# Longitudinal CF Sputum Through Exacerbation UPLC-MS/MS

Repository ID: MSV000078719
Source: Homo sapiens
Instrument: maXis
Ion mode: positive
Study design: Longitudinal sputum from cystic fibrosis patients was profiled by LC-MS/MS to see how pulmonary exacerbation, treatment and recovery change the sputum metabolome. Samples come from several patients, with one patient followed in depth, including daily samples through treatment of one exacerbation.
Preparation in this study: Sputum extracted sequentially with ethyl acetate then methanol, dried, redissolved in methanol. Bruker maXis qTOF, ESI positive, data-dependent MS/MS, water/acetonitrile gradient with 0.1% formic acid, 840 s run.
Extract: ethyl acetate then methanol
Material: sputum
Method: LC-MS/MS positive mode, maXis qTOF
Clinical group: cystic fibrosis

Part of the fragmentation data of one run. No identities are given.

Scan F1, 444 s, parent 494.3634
strong (>30%): 104.8562 322.3400 323.3438 340.3499 420.3288
medium (5-30%): 134.0084 173.1180 175.8793 184.0727 225.0655 248.1267 249.1083 309.1491 310.9352 321.1365 327.2197 395.3505 494.3612

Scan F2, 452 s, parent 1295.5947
strong (>30%): 482.4196 659.2874 660.2937
medium (5-30%): 588.4351 615.8571 643.3384 655.4722 657.3831 657.4799 660.3901 662.3919 664.3828 664.4853 676.3503 677.3024 679.4003 830.5646 946.8089

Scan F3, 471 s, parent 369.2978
strong (>30%): 98.0249 119.1117 131.1028 151.0733 158.9695 175.8899 241.1093 261.1092 273.0406 289.1145 289.1754 299.1907 317.2023 324.3245 351.1837 359.1751 367.7406 369.2981

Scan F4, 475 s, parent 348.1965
strong (>30%): 219.1703 317.1452
medium (5-30%): 97.9343 107.0486 119.0813 184.0705 186.1916 220.1799 224.0950 236.1198 237.1417 252.2731 260.0656 264.0904 264.2649 271.1343 293.1561 323.2311

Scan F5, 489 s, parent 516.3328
strong (>30%): 131.8301 149.0559 184.0681 202.1218 213.0644 248.1251 298.2451 344.1714 363.1682 405.2200 456.3086 478.3241 514.4162 516.3292
medium (5-30%): 152.8064 203.1198 325.9543 426.3178

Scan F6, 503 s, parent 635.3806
strong (>30%): 138.0501 168.0607 581.2385 632.4147 633.4078 635.3718
medium (5-30%): 251.0854 252.0921 279.0316 338.2012 362.0646 366.1306 393.0799 521.2761 525.1851 565.2421 575.3456 576.3876

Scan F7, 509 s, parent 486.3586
strong (>30%): 262.1030 263.0995 374.2266 375.2284 376.2313
medium (5-30%): 94.0649 177.0923 184.0730 197.0800 223.1258 256.9673 266.1440 270.1695 277.1810 337.2000 415.1367 467.8146 484.5102

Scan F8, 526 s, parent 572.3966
strong (>30%): 279.1855 329.1710 572.3896
medium (5-30%): 161.0553 191.0594 248.1262 249.1355 251.0909 266.1374 267.1396 277.1724 280.1916 314.1831 330.1814 400.2401 401.2456 460.2628 512.3724

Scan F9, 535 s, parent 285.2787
strong (>30%): 91.0571 135.1113 157.0744 196.9680 209.1650 210.9984 216.9742 219.9877 227.1363 241.2297
medium (5-30%): 112.9912 129.0907 149.1285 165.0166 168.9798 237.0989 237.9909 274.1393

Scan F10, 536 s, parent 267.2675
strong (>30%): 99.9740 109.1038 112.9891 156.1709 157.0146 164.9817 174.0851 194.0785 196.9624 202.8960 207.9673 209.1219 216.8893 219.0156 224.1189 225.1443
medium (5-30%): 229.1791 265.0934

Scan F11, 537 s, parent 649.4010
strong (>30%): 646.4258 647.4326
medium (5-30%): 205.0805 223.0924 234.1461 244.1236 264.2690 280.1548 281.1498 336.1366 474.2713 478.2608 585.3875 586.4103 587.4105 588.4095 589.3702 590.4013

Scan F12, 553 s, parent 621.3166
strong (>30%): 215.1375 223.0454 271.1998 279.1105 453.1215 509.1833 510.1833
medium (5-30%): 159.0773 241.1883 262.1385 264.2669 280.1161 335.1778 385.1938 398.1772 450.7964 454.1204 565.2490

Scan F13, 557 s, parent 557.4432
strong (>30%): 557.4371
medium (5-30%): 113.0590 149.0562 150.8878 152.9887 205.0694 221.0333 234.1105 237.1115 264.2589 311.2830 339.2849 403.2761 442.1713 466.3016 498.3545 554.8568 555.3748

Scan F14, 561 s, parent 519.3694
strong (>30%): 250.1393 407.2385 519.3639
medium (5-30%): 168.8479 191.1049 209.1165 219.0975 232.1330 251.1451 278.1354 279.1277 295.1154 296.1443 307.0997 313.8318 408.2685 409.2768 506.8613

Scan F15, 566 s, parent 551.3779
strong (>30%): 46.0206 51.9506 178.9020 184.0703 198.1592 225.1238 227.2565 235.0335 263.1935 299.1051 311.1619 311.2982 313.1753 315.1703 368.9511 387.9984 515.3380 549.3813

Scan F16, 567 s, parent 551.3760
strong (>30%): 270.2752 311.1601 311.2873 313.1803
medium (5-30%): 133.0918 159.0777 183.0627 185.0892 210.9383 272.2563 308.2169 312.1649 377.3886 378.3923 451.2981 495.3448 549.3894 549.8604

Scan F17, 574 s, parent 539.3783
strong (>30%): 299.1609 313.1791 539.3718
medium (5-30%): 218.1620 249.1837 250.1828 253.1391 265.2711 269.1661 298.3033 299.2797 312.9265 314.1783 315.1793 363.2190 381.7916 477.8251 534.6213

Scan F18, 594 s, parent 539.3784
strong (>30%): 297.2040 299.1596 313.1750
medium (5-30%): 137.1343 218.1061 249.1786 265.2270 272.9940 285.2916 289.0192 291.1940 298.1623 298.2036 300.1682 302.1664 312.1741 315.2097 537.4110

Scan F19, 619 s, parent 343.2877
strong (>30%): 80.8939 104.1082 111.1176 116.9833 144.8754 184.0693 184.9048 201.0418 219.0475 223.1315 250.8537 250.9608 252.9908 264.2629 265.2717 279.0147 284.9765 285.0101

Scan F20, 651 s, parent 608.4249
strong (>30%): 608.4194
medium (5-30%): 125.0017 164.0468 191.1412 225.0722 226.9679 266.2763 266.9905 269.0288 283.2605 400.9893 405.8029 418.9899 538.3016 555.6515 568.2635 578.2064 606.9195

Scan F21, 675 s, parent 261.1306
strong (>30%): 81.8857 109.0867 109.9400 119.9789 127.8729 175.0593 176.0660 187.1284 191.1519 204.1693 205.1880 231.1547 233.1031 245.0963 248.1245 258.1215 259.1162 261.1336

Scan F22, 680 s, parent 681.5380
strong (>30%): 181.0476 239.0508 241.0659 253.0657
medium (5-30%): 135.0394 209.0821 219.1737 221.0403 235.0588 257.0590 274.1487 295.1206 313.1229 351.1850 387.4410 607.3886 663.4592 679.4814

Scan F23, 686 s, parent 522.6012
strong (>30%): 86.0792 152.1484 161.0930 205.1859 238.0892 245.2187 266.2833 266.3092 280.2588 286.1765 296.8080 405.1031 428.8806 442.3549 473.7696 476.1796 494.5473 519.4860

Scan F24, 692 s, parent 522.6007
strong (>30%): 522.5949
medium (5-30%): 115.9636 130.1615 184.0752 188.0168 256.2561 299.0698 300.0716 310.3073 363.2152 444.0247 453.2124 474.8212 508.4022 519.4623 520.3413 520.4238 520.4601

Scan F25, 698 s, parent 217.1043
strong (>30%): 88.0648 134.0929 145.0719 157.0968 159.1049 160.1100 161.0172 164.1389 173.1442 174.1008 176.1326 185.1077 186.1172 187.1182 189.1013 199.1176 202.1403 217.1031

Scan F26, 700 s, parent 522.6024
strong (>30%): 522.5975
medium (5-30%): 167.0615 247.9010 254.2384 269.2510 275.2466 280.2583 312.3780 337.1808 416.8435 472.4450 481.1002 504.5261 504.5574 508.7387 519.8252 520.1926 520.5283

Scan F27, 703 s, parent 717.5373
strong (>30%): 184.0704
medium (5-30%): 59.0745 75.9389 146.0480 183.9742 185.0733 215.8239 271.1044 272.6950 293.2865 339.2863 340.2924 381.2063 537.5082 607.3917 638.3469 663.4480 717.5319

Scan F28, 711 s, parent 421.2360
strong (>30%): 120.9657 123.0394 144.9780 146.9851 153.0620 156.0165 157.0018 171.1344 191.0175 203.0441 221.0532 222.0627 259.2191 264.9860 300.9782 321.1385 417.2533 418.3469

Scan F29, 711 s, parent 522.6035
strong (>30%): 133.1049 184.0643 203.8713 214.8724 270.3026 312.8982 322.3087 324.2648 327.2083 363.2378 371.1651 418.0297 455.9515 509.5865 519.4122 520.2919 520.3600 520.4734

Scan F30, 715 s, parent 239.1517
strong (>30%): 95.0585 182.9325 183.0859 197.1014 208.1072 210.1176 211.1088 223.1289 224.1272 226.1295 239.1518
medium (5-30%): 104.8682 132.1131 143.0827 172.1142 184.1018 192.0743 209.1030

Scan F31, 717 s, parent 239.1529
strong (>30%): 45.0290 94.0799 123.0989 158.0926 170.0812 171.8273 172.1090 184.0911 196.0936 198.1079 208.1072 211.1349 212.1365 223.8771 224.1250 225.1262 226.1406 239.1504

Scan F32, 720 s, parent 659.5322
strong (>30%): 166.0852 264.2590 266.2879 312.2885 331.2089 340.2851 377.2610 441.3109 495.2619 526.9023 549.4731 551.3238 587.8181 607.3987 628.9119 657.2354 657.3649 657.5192

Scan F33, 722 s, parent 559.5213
strong (>30%): 165.0955 184.0670 255.2255 265.1706 283.2562 283.2796 353.0640 381.3928 382.4423 403.2469 430.2354 492.2269 496.1088 535.7530 539.2529 556.5100 557.3831 557.5104

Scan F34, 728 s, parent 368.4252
strong (>30%): 368.4226
medium (5-30%): 83.8848 105.0702 148.8861 165.0881 186.1265 187.2325 236.8417 244.9819 279.0479 282.0428 297.3220 324.3376 325.3300 339.2148 343.4037 351.2133 360.1103

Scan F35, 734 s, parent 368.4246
strong (>30%): 52.9513 171.0618 179.1196 184.0616 211.7932 287.1086 324.3147 366.0787 366.1815
medium (5-30%): 237.0709

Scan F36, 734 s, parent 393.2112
strong (>30%): 393.2080
medium (5-30%): 60.9275 103.0433 120.9023 133.0843 149.0230 158.9892 247.1623 252.0642 278.7518 289.2033 313.1516 327.2263 333.1897 365.3181 377.2286 391.1974 391.2831

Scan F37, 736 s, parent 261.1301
strong (>30%): 89.9973 114.9443 133.0499 146.0601 149.1432 165.8913 173.1623 219.1001 235.1151 245.1159 247.1280 248.1271 249.1174 249.1393 261.1293
medium (5-30%): 132.0539 175.0518 245.1089

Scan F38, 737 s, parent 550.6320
strong (>30%): 122.1059 125.8638 144.0743 154.9279 166.0809 167.0665 247.9760 263.1954 264.2679 265.2613 282.2796 283.2782 313.1764 355.0625 389.9506 414.2849 503.4810 536.4254

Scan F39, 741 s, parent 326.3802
strong (>30%): 62.0316 89.0738 108.0823 109.0646 123.1128 142.1691 184.2028 186.2166 196.1432 233.9009 236.8393 272.2498 297.7998 309.1220 309.1605 321.9354 324.1482 324.2162

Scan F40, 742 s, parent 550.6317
strong (>30%): 264.2642 313.1696 313.1903 550.6268
medium (5-30%): 122.0975 124.1210 167.0748 183.0921 225.0432 263.1953 265.2751 266.2778 284.2857 313.1761 314.1918 398.1601 545.5868 547.3862

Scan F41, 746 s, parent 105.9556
strong (>30%): 78.9560

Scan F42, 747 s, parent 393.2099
strong (>30%): 117.9576 125.0042 127.9994 168.0658 179.0108 189.9748 193.0796 210.1874 223.0751 228.9353 231.0467 266.1794 285.2687 390.2735 391.1935 393.2079
medium (5-30%): 184.0698 363.1893

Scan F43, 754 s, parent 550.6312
strong (>30%): 267.2803 313.1795 548.3730 550.6232
medium (5-30%): 109.1037 188.0906 223.0600 238.1012 240.9146 266.2830 306.1210 310.9280 481.0089 489.4073 532.5380 533.5415 540.6353 548.8098

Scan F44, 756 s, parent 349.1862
strong (>30%): 62.9558 101.1226 136.1094 149.0511 149.1288 157.0669 184.0740 196.9093 218.7678 248.0828 253.9533 269.2643 274.1392 297.1299 300.2270 334.1966 337.0898

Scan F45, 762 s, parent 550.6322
strong (>30%): 313.1765 550.6240
medium (5-30%): 99.9444 133.0871 144.0772 197.0047 235.1007 266.2777 267.2940 314.1920 315.1782 326.8104 332.9007 341.2737 501.4277 520.1354 525.2919 548.6530

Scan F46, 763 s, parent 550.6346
strong (>30%): 550.6292
medium (5-30%): 117.9578 167.1339 175.1234 220.0733 263.1962 285.1985 287.8412 298.3453 313.1713 324.9109 336.2327 363.1480 366.2931 420.2258 547.3069 547.4791 548.6174

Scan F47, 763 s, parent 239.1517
strong (>30%): 137.1814 192.8919 193.0743 195.0937 197.1044 198.1087 199.1178 208.1109 209.1221 211.1187 222.1076 222.2502 223.1131 223.1298 224.1295 225.1450 226.1382 239.1478

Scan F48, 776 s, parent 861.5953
strong (>30%): 109.0995 135.0995 147.0979 165.0956 265.2485 296.9514 302.7096 318.1589 355.0477 362.7833 365.1967 492.7656 561.4996 573.3580 726.5593 858.6190 858.6270 859.6088

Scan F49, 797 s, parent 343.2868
strong (>30%): 184.0708 264.2660 265.2691
medium (5-30%): 62.9936 75.8974 104.1101 105.1292 148.1129 164.9858 183.1348 185.0745 196.0228 208.0847 260.9419 289.1514 303.1841 311.1034 341.1919

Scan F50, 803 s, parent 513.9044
strong (>30%): 184.0672 318.1272 340.1274 343.8755 350.1405 371.2576 371.7659 380.3879 380.7633 400.7311 442.7310 447.7419 448.5461 452.7641 460.6657 470.7306 473.6998 492.8366

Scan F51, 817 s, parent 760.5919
strong (>30%): 180.0473 184.0724 471.7969 511.8795
medium (5-30%): 181.1030 185.0696 187.0718 190.7952 204.0818 220.1053 455.1880 484.8857 599.7973 620.2665 647.6425 648.7565 684.8221 698.8420

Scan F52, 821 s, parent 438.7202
strong (>30%): 115.0403 130.9956 141.9670 159.9664 202.0242 210.0833 252.0771 260.9867 266.1141 290.8482 291.0178 326.2523 328.9089 392.1770 396.2642 414.2891 415.2694 416.2630

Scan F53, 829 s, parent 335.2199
strong (>30%): 46.9478 97.8576 111.1175 130.9992 149.0050 151.0046 165.9657 169.8676 180.8916 206.0013 221.9682 224.1298 226.0045 242.0055 258.1063 267.1795 298.9050 332.2070
